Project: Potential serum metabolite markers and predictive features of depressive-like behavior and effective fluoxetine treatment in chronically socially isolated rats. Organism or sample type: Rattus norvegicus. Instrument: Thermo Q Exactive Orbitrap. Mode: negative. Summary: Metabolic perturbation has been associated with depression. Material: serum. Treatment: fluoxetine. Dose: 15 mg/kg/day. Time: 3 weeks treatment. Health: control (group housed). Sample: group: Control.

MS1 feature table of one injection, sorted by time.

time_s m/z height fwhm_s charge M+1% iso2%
153 698.4489 3.2e4 17 - - -
153 122.0008 2.2e4 49 - - -
153 189.9505 2.1e4 20 - - -
153 172.0413 2.1e4 39 - - -
157 210.0234 3.0e5 13 - - -
157 88.0127 2.7e5 26 - - -
157 218.0131 2.0e5 13 - - -
157 71.0138 1.5e5 13 - - -
157 670.4171 1.2e5 13 1 37 -
157 356.1535 8.2e4 17 - - -
157 136.8927 7.0e4 26 - - -
157 111.0213 6.2e4 13 - - -
157 645.3954 4.2e4 13 - - -
157 148.9923 4.1e4 26 - - -
157 633.4375 3.9e4 13 - - -
157 249.0980 2.0e4 33 - - -
157 199.0235 1.9e4 20 - - -
157 154.9971 1.7e4 20 - - -
160 263.0438 4.7e5 13 - - -
160 315.0832 1.5e5 13 - - -
160 290.0629 1.5e5 13 - - -
160 265.0409 1.2e5 13 - - -
160 204.0880 9.3e4 13 - - -
160 89.0136 7.8e4 26 - - -
160 697.4174 7.0e4 13 1 33 -
160 395.0074 4.2e4 17 - - -
160 184.0623 3.2e4 23 - - -
160 64.3783 2.9e4 13 - - -
163 642.3860 3.6e5 13 1 29 8
163 745.4205 2.0e5 13 - - -
163 605.4057 8.9e4 17 - - -
163 233.1032 8.7e4 26 - - -
163 105.0204 7.1e4 36 - - -
163 203.9977 7.0e4 13 - - -
163 125.0255 6.2e4 20 - - -
163 157.8728 3.7e4 49 - - -
163 160.0083 3.6e4 13 - - -
163 309.1014 3.2e4 13 - - -
163 699.4320 2.7e4 13 - - -
163 189.0775 2.4e4 59 - - -
163 290.0340 2.0e4 13 - - -
163 188.9869 2.0e4 26 - - -
163 293.1759 1.9e4 17 - - -
163 92.9754 1.5e4 23 - - -
167 137.0368 4.1e5 13 - - -
167 615.3672 4.0e5 16 1 39 31
167 189.0583 2.7e5 13 - - -
167 174.0779 2.5e5 16 - - -
167 577.3745 2.0e5 13 1 43 -
167 242.0130 1.9e5 13 - - -
167 168.0675 1.4e5 16 - - -
167 177.0412 1.3e5 16 - - -
167 124.0780 1.0e5 16 - - -
167 102.0571 9.6e4 17 - - -
167 306.9950 9.3e4 13 - - -
167 262.0024 9.0e4 13 - - -
167 203.0568 8.2e4 36 - - -
167 271.1299 8.1e4 16 - - -
167 160.8430 4.3e4 26 - - -
167 275.1135 3.1e4 20 - - -
167 138.0208 2.6e4 55 - - -
167 334.1328 2.5e4 13 - - -
170 243.0641 5.1e5 13 - - -
170 202.0728 2.0e5 13 - - -
170 234.0621 1.7e5 19 - - -
170 245.0611 1.5e5 13 - - -
170 398.1009 1.3e5 16 - - -
170 219.0685 1.1e5 10 - - -
170 853.4067 6.1e4 13 - - -
170 400.0974 5.9e4 13 - - -
170 161.0230 5.8e4 16 - - -
170 80.9655 5.4e4 20 - - -
170 205.0722 5.3e4 32 - - -
170 162.8401 5.1e4 26 - - -
170 297.1189 4.1e4 20 - - -
170 807.4184 3.8e4 16 - - -
170 158.0468 3.7e4 16 - - -
170 144.0676 2.9e4 49 - - -
170 343.1397 2.8e4 23 - - -
170 88.0045 1.6e4 36 - - -
173 208.0656 3.2e5 16 - - -
173 347.1169 3.1e5 16 1 15 -
173 494.2578 2.5e5 13 1 26 -
173 253.0928 2.3e5 13 - - -
173 680.4019 2.2e5 10 - - -
173 611.0688 2.0e5 13 - - -
173 200.0207 1.4e5 13 - - -
173 708.4334 1.4e5 13 1 44 -
173 246.9915 1.0e5 19 - - -
173 825.3739 1.0e5 13 1 47 -
173 146.0622 9.7e4 16 - - -
173 247.0280 8.8e4 16 - - -
173 352.1224 7.5e4 16 - - -
173 119.0317 7.3e4 13 - - -
173 549.3429 6.5e4 13 - - -
173 292.1224 5.9e4 19 - - -
173 496.2738 5.3e4 43 - - -
173 254.0129 4.4e4 13 - - -
173 305.1047 4.0e4 10 - - -
173 156.0313 3.2e4 13 - - -
